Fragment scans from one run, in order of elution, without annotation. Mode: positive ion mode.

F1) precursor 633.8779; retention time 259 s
mz,intensity
133.0849,100
177.1118,74
89.0603,57
146.0907,37
144.0772,36
188.1053,29
166.0921,25
87.0466,24
232.1309,22
254.1389,22
210.1174,21
265.1425,21
190.1157,21
137.0633,20
243.1484,20
124.0824,18
235.7863,18
265.1667,17
221.1317,16
257.8177,16
512.7760,16
623.3537,15
134.0907,15
131.0504,14
102.0712,14
117.0880,14
626.8499,14
251.0816,13

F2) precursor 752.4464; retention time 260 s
mz,intensity
133.0862,100
177.1110,65
89.0583,57
749.0387,41
124.0790,29
168.1083,27
102.0678,25
265.1664,25
221.1378,24
146.0942,23
210.1137,22
188.1040,21
80.0551,18
243.1472,18
190.1257,16
199.1257,16
276.1547,16
745.4084,13
384.2359,13
174.0736,13
748.8239,13
309.1992,12
515.0143,12
597.9729,12
146.0690,11
336.8724,11
450.0493,11
338.8229,11

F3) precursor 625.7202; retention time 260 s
mz,intensity
622.0297,100
623.0315,48
540.0062,12
133.0861,10
624.0361,9
89.0601,6
177.1122,6
245.9364,6
477.9908,6
393.9720,5
475.9912,5
331.9536,5
246.9211,5
413.9767,5
247.9341,5
289.9428,4
558.0124,4
243.9412,4
124.0807,4

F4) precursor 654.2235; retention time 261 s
mz,intensity
133.0858,100
89.0596,64
177.1113,55
124.0791,44
221.1378,33
188.1040,26
146.0931,24
232.1315,22
166.0887,22
102.0685,22
210.1159,19
190.1196,18
144.0780,18
168.1079,17
80.0550,15
87.0420,14
117.0915,14
235.7931,12
207.7962,12
134.0890,11
178.1121,11
155.0977,10
175.0955,10
265.1661,10
254.1399,9
122.0646,9
161.1194,8
233.0733,8

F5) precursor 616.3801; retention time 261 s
mz,intensity
245.9379,100
133.0862,69
393.9674,67
540.0057,66
247.9299,62
89.0593,56
477.9908,49
243.9400,46
289.9445,46
246.9183,44
475.9932,44
287.9469,42
331.9516,40
455.9907,40
155.1013,40
290.9255,40
212.9157,39
558.0177,38
204.9720,38
351.9598,37
124.0825,33
413.9741,33
267.9395,29
102.0664,29
221.1405,27
87.0455,27
177.1111,25
182.9728,25

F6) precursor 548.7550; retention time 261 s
mz,intensity
133.0841,100
177.1137,68
89.0592,61
124.0815,57
80.0540,53
155.1001,46
166.0909,41
102.0669,30
117.0908,27
168.1055,26
146.0910,23
199.1272,20
221.1401,20
163.0257,18
188.0968,16
144.0772,14
254.1431,13
243.1541,13
248.1327,13
287.1727,12
137.0635,12
207.7839,12
231.0945,12
175.0830,11
231.1199,11
131.0661,11
543.7327,11
147.0462,11

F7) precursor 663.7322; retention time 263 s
mz,intensity
89.0586,100
124.0807,46
133.0856,42
177.1127,33
146.0948,24
168.1111,20
221.1397,19
166.0878,19
144.0776,17
102.0666,15
80.0552,14
175.0949,11
188.1008,11
233.7905,11
87.0458,11
622.0346,10
131.0694,9
107.0711,9
660.8821,8
265.1693,8
409.2424,8
351.1261,8
400.7110,7
451.2975,7
264.1409,7
461.2563,7
285.1710,7
641.0057,7

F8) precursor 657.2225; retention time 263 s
mz,intensity
133.0866,100
89.0597,94
177.1119,85
124.0806,62
102.0678,46
164.1055,33
221.1383,31
155.1032,27
199.1244,24
276.1599,22
210.1190,20
265.1731,18
200.1249,17
131.0724,17
175.0961,17
629.8264,16
432.6579,15
166.0902,14
221.1130,14
400.9588,14
427.3483,14
243.1472,14
505.8315,14
177.0526,13
239.1655,13
206.1234,12
451.2704,12
568.6315,12

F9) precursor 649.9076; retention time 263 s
mz,intensity
133.0868,100
89.0593,61
155.0976,34
177.1121,30
80.0533,28
102.0671,22
337.1145,18
165.0885,17
199.1174,16
298.1683,16
146.0907,15
166.0881,15
220.1325,14
124.0825,12
619.7109,12
190.1194,12
624.3414,12
304.6747,12
226.8683,11
588.9789,11
107.0063,11
177.0545,11
145.0260,11
331.1646,10
494.7680,10
540.8404,10
325.6819,10
370.6918,10

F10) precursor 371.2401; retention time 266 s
mz,intensity
371.2375,100
355.2591,78
348.9989,56
243.1254,41
247.9328,41
121.0618,37
229.9277,31
338.0075,31
319.2399,28
117.0716,28
342.1835,25
278.0169,25
297.9908,25
360.0145,24
256.9970,23
335.2539,23
347.1870,23
356.2627,23
254.9379,22
167.1111,22
184.1153,22
328.6890,22
357.4094,22
205.8838,21
308.9854,21
340.0122,20

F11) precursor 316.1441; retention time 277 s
mz,intensity
149.0588,100
180.1031,32
303.1718,29
240.0587,21
258.0621,21
105.0308,14
273.0315,11
195.0513,11
178.1226,9
185.1174,9
222.0434,9
224.0680,8
215.0737,8
150.9634,8
167.0359,8
181.1086,7
149.0354,7
128.0643,6
185.0573,6
219.1337,6
228.0604,6
278.2464,6
149.0018,6
242.0573,6
244.0917,6
298.1849,5

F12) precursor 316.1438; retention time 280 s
mz,intensity
180.1028,100
149.0597,85
303.1716,21
181.1027,19
124.0747,18
150.0608,17
196.1120,11
212.1044,8
314.3450,8
222.0439,7
255.3074,7
197.0124,7
268.1794,7
124.9547,7
162.0083,7
194.0473,7
305.1826,6
201.0430,6
272.1397,6
166.0872,6
190.0558,6
219.1346,6
255.1394,6
269.1830,6
134.0932,6
237.1521,5
258.0471,5
106.0387,5

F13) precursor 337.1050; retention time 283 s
mz,intensity
337.1040,100
180.1020,14
303.1712,5
181.0099,5
274.9565,4
83.9412,4
293.1370,4
313.0130,4
178.0577,4
241.0671,4
181.0826,4
250.9180,4
270.8784,3
209.0760,3
243.0853,3
278.0484,3
304.0997,3
84.9578,3
180.0533,3
133.0531,3
242.9023,3
301.2646,3
85.0273,3
91.0323,3
321.2311,2
179.0664,2
242.9564,2
247.1299,2

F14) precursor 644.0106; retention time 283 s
mz,intensity
644.0075,100
602.0173,21
641.0422,16
641.4959,16
573.8617,13
641.4319,13
527.9885,12
595.4329,11
255.1477,11
364.0592,10
577.3383,10
641.3510,10
330.0587,10
540.6962,10
575.1931,10
227.9317,10
147.1112,9
266.9254,9
425.2239,9
486.2475,9
499.2221,9
525.0084,9
586.1467,9
612.4730,9
201.1653,9
247.1618,9
520.0070,9
410.2412,8

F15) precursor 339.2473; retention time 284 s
mz,intensity
337.1042,100
339.2512,70
195.0882,12
322.1471,9
304.1855,8
180.1036,7
307.1341,6
276.1339,6
127.0620,5
222.9540,5
123.0036,5
337.0548,5
261.1716,5
321.2283,5
328.6963,5
239.0152,5
307.2496,5
270.0394,4

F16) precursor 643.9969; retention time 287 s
mz,intensity
210.1220,100
641.0031,98
288.1745,81
361.0947,81
428.1699,79
522.0095,71
222.9334,69
323.2558,67
166.0957,60
487.5802,60
164.9643,58
250.0066,58
327.1412,58
325.6796,56
280.1419,54
546.5424,54
583.0607,54
640.3118,54
253.0516,52
361.0374,52
162.9061,50
206.0934,50
355.1802,50
133.0869,48
510.9977,48
597.1965,48
274.2650,46
286.0668,46

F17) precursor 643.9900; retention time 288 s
mz,intensity
640.9987,100
238.9503,66
133.0443,60
337.2054,55
387.9139,55
561.9998,55
123.0616,53
225.9295,50
389.1303,48
574.9119,48
177.1029,47
537.1017,47
179.0196,45
191.1653,45
459.3514,45
511.2004,45
235.0151,42
533.0609,42
544.9766,42
562.8200,42
95.0853,40
183.0293,40
233.1007,40
476.2978,40
598.7186,40
197.9817,39
246.0480,39
383.2175,39

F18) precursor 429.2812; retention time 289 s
mz,intensity
429.2823,100
159.1167,11
172.9985,9
121.1008,8
134.9223,8
84.9604,8
107.0852,7
206.1198,7
365.0360,7
152.9729,6
163.1492,6
147.0441,6
195.9815,6
399.0393,6
149.0972,6
339.1683,6
268.0042,5
383.3907,5
427.3184,5
109.0680,5
205.1154,5
217.1792,5
317.7254,5
418.0381,5
424.3572,5
427.5237,5
185.1333,5
325.1132,5

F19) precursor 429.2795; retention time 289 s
mz,intensity
429.2813,100
347.0507,14
206.0976,9
282.9099,8
306.8739,8
366.0037,8
342.7665,7
159.1168,7
279.1682,7
191.0379,7
195.1400,7
211.1508,7
401.2542,7
267.2122,7
381.1237,7
390.0776,7
421.2069,7
392.9554,6
136.0614,6
342.9285,6
361.0702,6
253.9088,6
367.2983,6
389.2515,6
386.0349,6
427.3453,6
370.2318,5
412.4167,5

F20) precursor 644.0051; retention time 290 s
mz,intensity
644.0146,100
602.0258,21
641.5082,14
623.0388,12
80.0500,12
641.6262,12
478.8636,11
335.1650,10
104.0513,9
577.0889,9
589.1871,9
248.1228,9
383.2595,9
431.9353,9
611.2114,9
306.0083,8
436.9756,8
467.0328,8
213.0318,8
307.9499,8
467.9821,8
604.8585,8
173.1264,8
222.9851,8
235.0025,8
310.0725,8
336.6944,8
89.0598,8

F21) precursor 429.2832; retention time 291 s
mz,intensity
429.2827,100
413.3022,18
149.0953,11
256.2269,11
291.1927,10
184.0392,10
382.1081,9
224.8714,9
128.0719,9
143.0058,9
172.1201,9
346.2222,9
396.3064,9
413.2231,9
327.0641,8
395.2534,8
405.4428,8
97.0648,8
170.0079,8
290.9248,8
157.0833,8
249.0040,8
365.2141,8
368.2838,8
388.2425,8
394.9980,8
179.0124,8
134.9768,7

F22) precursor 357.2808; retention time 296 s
mz,intensity
357.2828,100
147.1185,16
161.1303,12
135.1177,12
133.1009,12
130.0851,9
149.1324,8
243.2166,8
140.0849,7
157.1010,7
159.1183,7
245.2171,7
251.1148,7
290.0506,7
119.0874,7
194.8590,7
83.0854,7
211.9735,7
275.1786,7
305.9416,7
190.9766,6
218.1988,6
315.1223,6
240.1850,6
355.2856,6
170.1009,5
124.1222,5
145.1068,5

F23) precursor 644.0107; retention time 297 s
mz,intensity
644.0063,100
641.0054,11
609.3097,10
641.2582,10
496.1251,9
310.9987,8
421.9760,8
561.5536,8
614.5718,8
121.1012,8
319.9971,8
388.9198,8
457.8826,8
133.0946,8
428.7211,7
541.1422,7
545.0720,7
595.0698,7
622.0445,7
140.9955,7
145.0502,7
512.1903,7
588.0486,7
136.9162,7
348.9737,7
369.0923,7
339.0593,7
412.9078,7

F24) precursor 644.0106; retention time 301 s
mz,intensity
644.0127,100
177.1815,9
610.0439,9
428.3755,9
149.0925,8
306.1826,8
626.8343,8
600.3262,8
426.3245,7
606.2795,7
497.9186,7
267.9284,7
573.0261,7
307.9724,7
497.3858,7
506.1841,7
263.1483,6
80.9466,6
201.1241,6
482.4633,6
560.9714,6
133.0852,6
254.1407,6
343.4179,6
564.0665,6
607.9838,6
297.9319,6
447.2581,6

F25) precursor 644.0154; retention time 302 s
mz,intensity
644.0111,100
602.0219,12
332.1340,10
339.0168,10
582.0270,10
405.7097,10
237.1044,9
345.1497,9
563.0867,9
192.9825,8
503.1219,8
357.0676,8
377.0350,8
499.8331,8
249.9866,7
298.9125,7
193.9610,7
256.1555,7
390.7978,7
163.1452,7
219.1669,7
478.2091,7
539.4740,7
80.9462,6
99.9889,6
435.3215,6
484.8579,6
508.8578,6

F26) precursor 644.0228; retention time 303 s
mz,intensity
274.1537,100
415.9788,100
215.0200,83
554.9935,83
174.1276,78
597.2608,78
386.0203,76
437.1899,76
305.8524,68
510.2285,68
133.0967,66
438.2259,66
243.0091,63
256.2206,63
328.9861,63
468.8142,63
283.1466,61
333.2024,61
497.2174,61
574.0117,61
162.0517,59
590.8140,59
418.8802,56
600.2674,56
251.9581,54
445.5175,54
484.4329,54
583.3032,54

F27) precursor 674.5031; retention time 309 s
mz,intensity
674.4990,100
657.4807,66
175.1345,55
118.0935,40
372.2666,39
505.5136,37
611.6533,32
471.9734,31
588.2552,30
117.0889,29
637.3315,29
672.2672,29
389.2817,27
554.8568,27
232.9586,26
291.2298,26
338.0116,26
443.2094,26
499.8163,26
371.9312,25
405.9532,25
525.1949,25
299.9892,24
564.8899,24
634.9420,23
656.2559,23
199.1466,22
361.0487,22

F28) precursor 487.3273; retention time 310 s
mz,intensity
487.3234,100
449.2530,15
411.2045,14
359.1799,12
484.3689,11
136.0862,10
429.2130,10
375.2069,10
478.7394,10
411.1676,8
142.9985,8
305.1030,8
155.0191,7
258.9678,7
300.2611,7
454.0303,7
101.0705,7
158.9880,7
419.2491,7
448.1782,7
351.1832,7
338.3539,7
447.2138,7
405.1402,6
431.2428,6
315.1222,6
332.8610,6
465.2416,6

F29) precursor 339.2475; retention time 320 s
mz,intensity
337.1048,100
339.2499,30
293.2122,8
337.2374,6
331.1981,5
276.9738,5
278.0866,4
186.9890,4

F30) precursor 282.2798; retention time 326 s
mz,intensity
282.2764,100
97.1033,16
252.2597,16
265.2741,13
264.2679,12
276.8879,11
216.0793,9
83.0828,9
230.1050,8
265.2019,8
139.0782,7
179.0874,7
251.9986,7
111.1154,7
256.8737,7
277.0035,7
253.2678,6
135.1149,6
223.1014,6
125.0613,6
271.9859,6
155.1401,5
269.1510,5

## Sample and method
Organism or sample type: Homo sapiens
MS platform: impact
Sample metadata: extract: ethanol-water (9:1); method: C18 reverse phase, ESI positive, Maxis Impact HD; material: feces; clinical group: healthy; time: day 18
Dataset: Malawi Legume Study
Repository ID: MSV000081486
